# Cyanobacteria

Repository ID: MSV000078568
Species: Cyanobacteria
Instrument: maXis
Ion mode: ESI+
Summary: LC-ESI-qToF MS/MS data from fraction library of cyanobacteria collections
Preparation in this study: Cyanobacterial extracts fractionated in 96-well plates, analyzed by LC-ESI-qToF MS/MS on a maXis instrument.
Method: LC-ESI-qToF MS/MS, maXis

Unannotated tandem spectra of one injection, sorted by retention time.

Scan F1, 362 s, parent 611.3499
Dominant [above 50% of base peak]:
357.204, 279.193
Intermediate [10-50%]:
231.100, 358.208, 280.196, 339.193, 301.177, 191.068, 213.126
Minor [below 10%]:
355.160, 302.176, 214.131, 227.107, 313.170, 357.145, 232.105, 281.201, 356.150

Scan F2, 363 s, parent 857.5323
Dominant [above 50% of base peak]:
301.176, 295.157
Intermediate [10-50%]:
302.180, 313.168, 857.544, 551.361, 579.359, 552.367, 331.175, 587.359, 349.169, 414.262, 506.359
Minor [below 10%]:
580.352, 263.136, 601.369, 602.326, 367.173

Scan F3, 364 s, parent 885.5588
Dominant [above 50% of base peak]:
611.360, 295.157, 313.165, 355.156, 612.360, 373.167
Intermediate [10-50%]:
551.362, 451.232, 452.231, 314.169, 552.369, 331.180, 356.160, 213.045, 629.373, 195.031, 371.156, 627.366

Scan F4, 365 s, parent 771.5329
Dominant [above 50% of base peak]:
414.260, 380.276
Intermediate [10-50%]:
415.264, 396.250, 206.114, 381.278, 362.263, 199.097
Minor [below 10%]:
240.101, 364.223, 330.240, 416.265, 363.269, 220.126, 382.237, 241.103, 122.094, 186.087

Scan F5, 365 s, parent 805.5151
Dominant [above 50% of base peak]:
414.262
Intermediate [10-50%]:
551.361, 415.265, 313.167, 240.098, 295.158
Minor [below 10%]:
552.364, 396.251, 199.096, 364.225, 331.181, 366.237, 241.105, 254.117, 342.240, 416.269, 414.337

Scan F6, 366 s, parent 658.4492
Dominant [above 50% of base peak]:
402.256, 301.174
Intermediate [10-50%]:
404.265, 403.261, 302.178, 233.110, 193.105, 335.175
Minor [below 10%]:
256.135, 357.200, 247.127, 135.081, 321.009, 402.193, 332.206, 655.440, 171.078, 179.079

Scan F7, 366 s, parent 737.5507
Dominant [above 50% of base peak]:
380.277
Intermediate [10-50%]:
381.279, 206.113, 362.267, 382.280
Minor [below 10%]:
330.237, 207.114, 396.246, 164.104, 332.248, 348.246, 367.239, 610.893, 363.271, 384.252, 402.258

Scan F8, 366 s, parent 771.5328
Dominant [above 50% of base peak]:
414.261
Intermediate [10-50%]:
380.277, 415.262, 381.279, 396.249, 240.099
Minor [below 10%]:
199.096, 206.114, 330.240, 364.226, 332.256, 366.242, 416.270, 382.284

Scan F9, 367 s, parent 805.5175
Dominant [above 50% of base peak]:
414.262
Intermediate [10-50%]:
415.263, 240.099, 551.361, 295.156, 313.168, 199.097
Minor [below 10%]:
396.252, 364.219, 416.270, 397.246, 366.239, 552.366, 331.181, 241.100

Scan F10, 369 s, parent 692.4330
Dominant [above 50% of base peak]:
301.174, 436.241, 380.277
Intermediate [10-50%]:
414.261, 354.238, 357.202, 302.169, 438.242, 437.270, 439.225
Minor [below 10%]:
438.280, 301.229, 188.033, 199.106, 285.128, 85.984, 333.164, 356.254

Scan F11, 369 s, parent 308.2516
Dominant [above 50% of base peak]:
222.161, 179.142
Intermediate [10-50%]:
223.168, 306.279, 221.154, 140.077, 224.168, 109.064, 279.104, 180.115, 187.146, 295.156, 203.141, 126.096, 260.193, 154.121, 225.256, 232.076

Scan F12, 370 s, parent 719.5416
Dominant [above 50% of base peak]:
362.266, 380.276
Intermediate [10-50%]:
363.263, 364.278, 361.233, 381.282, 363.217, 260.158
Minor [below 10%]:
308.258, 366.263, 365.284, 378.253, 222.811, 354.258, 344.246, 219.157, 332.218, 124.035

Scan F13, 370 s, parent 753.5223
Dominant [above 50% of base peak]:
396.249
Intermediate [10-50%]:
362.267, 414.261, 398.268, 397.256, 380.276, 415.264, 361.235, 399.264, 364.278, 393.218
Minor [below 10%]:
378.263, 751.349, 399.210, 381.287, 395.300, 215.083, 235.128

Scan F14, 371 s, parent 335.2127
Dominant [above 50% of base peak]:
206.127, 317.212
Intermediate [10-50%]:
135.078, 333.200, 187.146, 313.169, 205.159, 247.133, 279.194, 331.176, 157.103, 97.065, 333.163, 295.158, 299.195, 304.160, 282.145, 167.070

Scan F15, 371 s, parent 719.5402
Dominant [above 50% of base peak]:
362.264, 380.276
Intermediate [10-50%]:
363.261, 364.277, 361.235, 381.279
Minor [below 10%]:
365.253, 359.221, 308.253, 165.111, 122.064, 471.296, 365.284, 636.330, 263.136, 590.736, 355.195, 438.741

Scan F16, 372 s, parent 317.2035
Dominant [above 50% of base peak]:
317.207
Intermediate [10-50%]:
299.201, 187.148, 131.085, 159.117, 201.160, 300.202, 183.121
Minor [below 10%]:
105.070, 179.086, 107.089, 169.094, 197.134, 281.191, 129.070, 145.099, 219.135, 117.067

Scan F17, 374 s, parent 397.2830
Dominant [above 50% of base peak]:
379.275, 248.164, 317.214, 98.031, 395.268, 211.131, 254.186, 339.191, 133.100, 313.124, 105.079, 395.167, 146.103, 220.115, 323.219, 346.209, 256.202, 282.224

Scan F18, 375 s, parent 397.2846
Dominant [above 50% of base peak]:
317.210, 379.283, 254.185, 323.220, 283.186, 282.214
Intermediate [10-50%]:
365.261, 253.179, 297.201, 324.225, 269.175, 295.185, 309.204, 286.181, 119.024, 318.212, 380.284, 255.185

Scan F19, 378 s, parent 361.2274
Dominant [above 50% of base peak]:
359.220, 182.153, 278.207, 279.194, 153.121, 280.194, 314.178
Intermediate [10-50%]:
222.163, 343.229, 281.195, 183.153, 124.124, 276.139, 184.129, 161.149, 207.133, 248.795, 273.162

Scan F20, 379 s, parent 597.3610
Dominant [above 50% of base peak]:
301.175
Intermediate [10-50%]:
341.169, 342.157, 340.186, 302.184, 339.195, 279.194
Minor [below 10%]:
183.118, 343.218, 343.166, 303.191, 230.085, 364.297, 186.072, 193.042, 342.200, 381.200, 340.041

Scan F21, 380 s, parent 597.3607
Dominant [above 50% of base peak]:
301.176
Intermediate [10-50%]:
341.170, 302.177, 339.191, 279.194, 342.168, 325.221, 341.216, 227.089, 280.195, 401.376
Minor [below 10%]:
261.186, 262.198, 205.128, 235.128, 157.067, 143.085, 189.171

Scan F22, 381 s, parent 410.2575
Dominant [above 50% of base peak]:
378.218, 380.216, 350.212, 240.097, 364.227, 332.254, 379.221, 309.204
Intermediate [10-50%]:
298.177, 392.258, 396.252, 351.214, 408.261, 299.186, 308.196, 200.083, 198.092, 269.171

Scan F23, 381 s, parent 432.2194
Dominant [above 50% of base peak]:
409.202, 317.204, 354.231, 355.243, 201.162, 109.106, 216.932, 229.094, 332.273, 315.715
Intermediate [10-50%]:
357.168, 386.195, 130.036, 148.080, 291.058, 232.192, 320.137, 344.180

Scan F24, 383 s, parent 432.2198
Dominant [above 50% of base peak]:
354.234, 319.185, 354.292, 317.210, 332.246, 226.949, 363.147, 355.248, 343.146
Intermediate [10-50%]:
249.153, 430.233, 301.157, 219.100, 362.207, 307.144, 430.202, 133.047, 364.837

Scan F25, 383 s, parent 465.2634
Dominant [above 50% of base peak]:
249.131, 313.165, 463.272, 125.019, 351.182, 375.189, 447.127, 396.118, 198.105, 142.087, 324.998, 336.172, 338.153, 374.214, 401.029, 189.168, 373.175, 390.277

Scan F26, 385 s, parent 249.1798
Dominant [above 50% of base peak]:
189.162, 91.056, 197.133, 231.170, 105.071, 133.102, 213.165, 145.098, 135.118, 159.115, 239.124, 147.115
Intermediate [10-50%]:
89.926, 130.076, 139.080, 187.112, 113.041, 157.107

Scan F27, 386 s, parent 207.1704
Dominant [above 50% of base peak]:
189.162, 207.174
Intermediate [10-50%]:
133.101, 119.082, 109.101, 190.165, 107.086, 163.149, 161.129, 147.115
Minor [below 10%]:
164.149, 166.085, 121.101, 142.020, 187.087, 157.199, 139.007, 176.224

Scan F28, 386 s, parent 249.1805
Dominant [above 50% of base peak]:
249.184
Intermediate [10-50%]:
189.165, 247.100, 119.087, 203.139, 179.107, 231.175, 213.164, 121.099, 147.111, 153.942, 163.115, 167.106, 233.126, 135.117, 155.083, 201.088, 101.058

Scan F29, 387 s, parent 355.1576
Dominant [above 50% of base peak]:
279.191
Intermediate [10-50%]:
249.108, 164.081, 280.195
Minor [below 10%]:
297.105, 273.081, 200.056, 278.273, 132.082, 147.093, 265.248, 128.966, 237.121, 301.122, 322.140, 242.214, 319.180, 218.155

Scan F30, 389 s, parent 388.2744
Dominant [above 50% of base peak]:
262.175, 388.280, 370.272, 261.205, 279.192
Intermediate [10-50%]:
342.241, 371.277, 386.240, 262.214, 216.141, 385.238, 343.244, 263.212, 315.249, 369.175, 250.180, 291.202, 290.208

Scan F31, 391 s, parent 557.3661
Dominant [above 50% of base peak]:
301.173
Intermediate [10-50%]:
163.110, 223.133
Minor [below 10%]:
302.181, 149.099, 109.070, 305.178, 431.856, 308.202, 523.362, 542.274, 494.527, 175.108, 227.070, 263.168, 298.209, 538.371, 493.108

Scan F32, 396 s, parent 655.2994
Dominant [above 50% of base peak]:
655.307
Minor [below 10%]:
595.289, 399.182, 322.268, 301.179, 652.379, 356.251, 357.259, 535.264, 373.181, 596.300, 279.193, 611.262, 597.288, 610.351, 284.214, 630.723, 314.195

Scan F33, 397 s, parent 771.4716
Dominant [above 50% of base peak]:
771.479
Intermediate [10-50%]:
381.288, 415.263, 301.171, 646.425, 133.101, 339.160, 308.158, 319.152, 380.185, 330.239, 410.271, 431.280, 515.286, 326.193
Minor [below 10%]:
273.150, 432.256, 131.088

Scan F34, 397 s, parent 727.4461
Dominant [above 50% of base peak]:
368.252, 175.116, 356.266, 368.154, 380.278, 208.180, 170.098, 373.232, 171.190, 240.075, 331.176, 344.359, 324.104, 134.908, 246.145, 297.245, 513.931, 168.133

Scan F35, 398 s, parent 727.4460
Dominant [above 50% of base peak]:
368.257
Intermediate [10-50%]:
381.264, 362.274, 725.426, 681.347, 184.105, 419.072, 420.287, 236.129, 159.119, 217.087, 373.207, 308.202, 388.823, 353.097, 357.108, 381.129, 711.866

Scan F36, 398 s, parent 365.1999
Dominant [above 50% of base peak]:
363.254, 365.203, 363.144, 301.176, 131.091, 263.129, 194.088, 174.067, 201.136, 300.942, 207.033, 322.275, 351.069, 270.106, 193.811, 121.100, 151.071, 325.213

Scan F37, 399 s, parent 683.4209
Dominant [above 50% of base peak]:
171.117, 368.263, 369.257, 385.225, 335.268, 681.392, 103.988, 197.106, 225.116, 301.178, 322.267, 263.197, 370.254, 351.999, 597.314
Intermediate [10-50%]:
406.143, 133.101, 308.308

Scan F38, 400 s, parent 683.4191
Dominant [above 50% of base peak]:
368.252, 221.075
Intermediate [10-50%]:
334.272, 639.387, 281.140, 369.265, 323.654, 239.106, 359.224, 488.755, 211.143, 535.336, 127.071, 524.190, 427.150, 307.188, 336.227, 495.303

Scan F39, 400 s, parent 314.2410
Dominant [above 50% of base peak]:
280.264
Intermediate [10-50%]:
281.268, 213.135, 175.116, 198.180, 281.163, 243.148, 312.318, 279.217
Minor [below 10%]:
274.053, 284.305, 312.167, 105.069, 149.092, 201.173, 279.244, 142.120, 175.148

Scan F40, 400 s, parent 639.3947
Dominant [above 50% of base peak]:
303.150, 301.139, 383.211, 361.230, 359.213, 301.163, 204.114, 287.145, 269.133, 473.229, 191.108, 364.284, 454.748, 372.199, 384.214
Intermediate [10-50%]:
62.913, 597.377, 489.993

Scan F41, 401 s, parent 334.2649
Dominant [above 50% of base peak]:
205.084, 235.125, 206.083
Intermediate [10-50%]:
332.258, 107.086, 281.133, 183.069, 313.173, 332.181, 297.129, 312.160, 319.225, 188.099, 233.120, 189.159, 263.131, 282.175, 121.065

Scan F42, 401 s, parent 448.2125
Dominant [above 50% of base peak]:
295.151, 309.174, 227.112, 150.073, 164.068, 318.173, 173.015, 187.044, 227.136, 301.175, 194.071, 327.169, 350.924, 169.017, 377.150, 446.285, 335.228, 363.184

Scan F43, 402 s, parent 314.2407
Dominant [above 50% of base peak]:
280.263
Intermediate [10-50%]:
312.294, 279.234, 281.265, 185.100, 114.093, 152.113, 175.147, 295.183, 200.163, 282.278
Minor [below 10%]:
117.071, 137.060, 235.100, 182.152, 189.173, 277.112, 105.065

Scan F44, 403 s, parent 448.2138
Dominant [above 50% of base peak]:
255.132, 348.300, 446.286, 210.077, 172.017, 265.138, 344.134, 423.045, 438.707, 313.173, 367.220, 242.152, 303.055, 369.175, 196.101, 238.137, 279.167, 281.151

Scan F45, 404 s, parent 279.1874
Dominant [above 50% of base peak]:
149.022, 277.212, 184.165, 189.163, 168.136, 197.187, 145.106, 245.224, 210.190, 115.060, 182.945, 245.057, 197.022, 137.097, 163.152, 243.225, 151.044, 170.154

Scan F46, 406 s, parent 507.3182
Dominant [above 50% of base peak]:
422.215, 421.221, 251.117, 339.259, 343.223, 279.104, 170.088, 235.185, 437.149, 299.191, 304.905, 357.223
Intermediate [10-50%]:
256.874, 177.102, 209.097, 339.189, 369.164, 374.210

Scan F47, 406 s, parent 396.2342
Dominant [above 50% of base peak]:
364.216, 148.116, 378.279, 350.231, 159.086, 337.220
Intermediate [10-50%]:
308.152, 394.151, 290.142, 198.065, 178.216, 149.121, 338.244, 333.194, 368.655, 318.209, 321.209, 132.093

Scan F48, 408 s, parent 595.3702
Dominant [above 50% of base peak]:
312.288, 509.290, 280.252, 280.262, 456.119, 334.274
Intermediate [10-50%]:
347.269, 569.338, 284.335, 424.225, 453.153, 228.112, 500.058, 117.073, 271.177, 524.267, 592.333, 516.290

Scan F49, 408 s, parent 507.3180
Dominant [above 50% of base peak]:
421.214, 381.194, 145.101, 339.186, 247.096, 171.076, 396.249, 313.177, 97.984
Intermediate [10-50%]:
315.152, 343.750, 287.124, 205.084, 211.030, 301.172, 385.709, 153.025, 241.116

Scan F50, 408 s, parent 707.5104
Dominant [above 50% of base peak]:
396.242
Intermediate [10-50%]:
334.271, 397.249, 414.246, 136.085, 539.164, 394.268, 335.278, 705.366, 580.390
Minor [below 10%]:
312.286, 398.249, 471.222, 313.300, 201.051, 705.426, 350.231, 398.295

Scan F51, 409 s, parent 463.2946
Dominant [above 50% of base peak]:
334.278
Intermediate [10-50%]:
421.782, 377.227, 299.271, 199.093, 424.369, 172.069, 440.294, 308.007, 323.103, 450.784, 309.220, 446.362, 121.070, 179.100, 219.104, 338.172, 461.380

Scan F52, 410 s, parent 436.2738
Dominant [above 50% of base peak]:
334.271, 349.237, 390.238, 418.272, 298.178
Intermediate [10-50%]:
350.239, 185.081, 269.172, 309.204, 335.273, 308.200, 366.242, 198.086, 391.243, 268.164, 310.178, 199.093, 301.171

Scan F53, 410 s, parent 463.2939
Dominant [above 50% of base peak]:
334.269, 129.068, 320.125, 201.170, 147.116, 443.276, 164.997, 266.111, 313.138, 336.669, 140.080, 269.103, 276.113, 287.161, 403.226
Intermediate [10-50%]:
225.089, 281.146, 287.850

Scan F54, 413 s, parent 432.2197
Dominant [above 50% of base peak]:
334.270, 309.209, 310.176
Intermediate [10-50%]:
418.275, 390.240, 350.207, 198.090, 226.953, 295.167, 326.202, 268.157, 363.146, 298.197, 328.134, 338.222, 389.797, 340.184, 390.178

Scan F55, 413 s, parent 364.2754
Dominant [above 50% of base peak]:
234.145
Intermediate [10-50%]:
344.299, 324.203, 235.156, 276.199, 133.099, 304.268, 362.264, 207.145, 159.117, 178.916, 93.071, 361.243, 174.130, 204.131, 240.194, 290.154, 135.114

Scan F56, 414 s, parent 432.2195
Dominant [above 50% of base peak]:
350.209, 334.275, 331.218, 364.280, 429.321, 310.179, 418.275
Intermediate [10-50%]:
373.171, 301.171, 309.210, 295.165, 390.243, 348.224, 145.106, 335.269, 294.168, 425.924, 304.261

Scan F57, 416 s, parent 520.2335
Dominant [above 50% of base peak]:
517.374, 432.232, 269.064, 472.519, 263.123, 355.709, 465.111, 322.134, 433.346, 271.125, 146.057, 220.094, 346.235, 421.340, 203.142, 391.213, 420.226, 481.111

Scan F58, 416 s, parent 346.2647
Dominant [above 50% of base peak]:
346.269
Intermediate [10-50%]:
344.293, 327.232, 344.240, 185.138
Minor [below 10%]:
259.202, 289.145, 314.247, 108.050, 133.111, 286.204, 283.199, 175.147, 246.227, 144.094, 205.107, 147.122, 176.121

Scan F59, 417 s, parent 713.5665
Dominant [above 50% of base peak]:
334.273, 402.297
Intermediate [10-50%]:
335.273, 403.298, 121.104
Minor [below 10%]:
222.157, 316.225, 574.779, 275.227, 457.246, 296.148, 292.233, 400.188, 348.271, 282.891, 350.220, 384.264, 220.165

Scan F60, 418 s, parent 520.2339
Dominant [above 50% of base peak]:
518.371, 517.309, 395.168, 326.158, 167.113, 217.096, 296.191, 351.145, 504.036

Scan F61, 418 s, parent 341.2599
Dominant [above 50% of base peak]:
171.121, 313.162, 339.177, 305.225, 317.127, 313.177, 229.192, 141.068, 193.100, 193.119, 297.871, 194.099, 240.212, 263.191, 315.227, 328.152, 109.106, 159.132

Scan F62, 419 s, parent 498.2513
Dominant [above 50% of base peak]:
466.234, 468.234
Intermediate [10-50%]:
183.021, 164.069, 467.238, 498.258, 147.043, 155.025, 202.045, 172.049, 469.236, 184.030, 260.065, 189.159, 406.211, 118.067
Minor [below 10%]:
148.044, 370.234

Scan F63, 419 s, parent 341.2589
Dominant [above 50% of base peak]:
339.305, 164.076, 135.126, 250.214, 162.103, 227.178, 253.235, 339.155, 264.073, 128.062, 147.130, 149.096, 183.112, 225.171, 157.059, 263.132, 303.222, 321.292

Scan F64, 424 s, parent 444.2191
Dominant [above 50% of base peak]:
410.220, 409.230, 204.061, 97.066, 442.325, 395.250, 258.100, 414.277, 144.986, 408.259, 415.315, 377.679, 249.146, 296.172, 379.182, 411.220, 399.710, 264.089

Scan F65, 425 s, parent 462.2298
Dominant [above 50% of base peak]:
374.207, 450.208, 332.152, 307.158, 460.282
Intermediate [10-50%]:
247.907, 333.203, 444.768, 189.979, 362.233, 436.217, 460.201, 315.177, 300.845, 125.101, 198.099, 257.091, 442.291

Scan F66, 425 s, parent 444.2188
Dominant [above 50% of base peak]:
410.226
Intermediate [10-50%]:
441.252, 204.062, 409.235, 401.168, 424.327, 121.066, 139.003, 411.410, 109.039, 158.116, 414.200, 158.051, 318.159, 94.066, 109.102, 147.115, 184.048

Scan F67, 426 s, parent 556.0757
Dominant [above 50% of base peak]:
554.085
Intermediate [10-50%]:
223.929, 185.078, 362.907
Minor [below 10%]:
417.240, 406.243, 152.968, 313.123, 429.237, 163.146, 189.009, 133.099, 238.118, 275.075, 302.121, 308.911, 554.354, 139.005

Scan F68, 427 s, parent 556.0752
Dominant [above 50% of base peak]:
554.087
Minor [below 10%]:
170.103, 405.160, 460.183, 299.287, 304.106, 505.283, 169.105, 217.092, 336.121, 554.401, 145.072, 176.023, 165.089, 426.067, 490.185, 282.914, 507.015

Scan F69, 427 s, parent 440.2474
Dominant [above 50% of base peak]:
408.230
Intermediate [10-50%]:
410.228, 202.061, 185.035, 166.087, 204.059, 409.231, 149.058, 372.250
Minor [below 10%]:
411.229, 148.073, 184.056, 410.316, 438.272, 354.244, 131.047, 187.036, 121.062

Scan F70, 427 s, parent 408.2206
Dominant [above 50% of base peak]:
372.164, 370.170, 406.147, 371.165
Intermediate [10-50%]:
373.174, 405.279, 257.199, 406.286, 258.123, 334.195, 233.178, 129.970, 105.071, 216.917, 309.006, 150.016, 197.061, 239.157

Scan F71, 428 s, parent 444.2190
Dominant [above 50% of base peak]:
410.225
Intermediate [10-50%]:
408.253, 411.230, 409.230, 204.061, 442.255, 264.101, 149.061, 376.220, 166.084, 372.255, 171.037, 207.176, 187.114
Minor [below 10%]:
225.101, 133.065, 186.037, 331.158

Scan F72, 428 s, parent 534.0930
Dominant [above 50% of base peak]:
502.076, 278.883, 500.078, 504.071
Intermediate [10-50%]:
276.884, 503.081, 280.883, 501.083, 199.966, 295.910, 534.098, 197.966, 293.904
Minor [below 10%]:
279.891, 532.101, 505.079, 107.082, 133.098

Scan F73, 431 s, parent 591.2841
Dominant [above 50% of base peak]:
301.170, 456.472, 334.284, 281.136, 511.967, 535.349, 509.354, 261.157, 280.929, 355.262, 303.316, 287.212, 149.060, 342.073, 345.102, 552.790, 385.185, 353.198

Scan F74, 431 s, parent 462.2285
Dominant [above 50% of base peak]:
460.216, 460.283, 294.148
Intermediate [10-50%]:
334.178, 254.145, 401.195, 295.142, 335.185, 319.158, 198.093, 334.296, 265.138, 442.278, 137.963, 227.136, 296.173, 396.121, 305.142
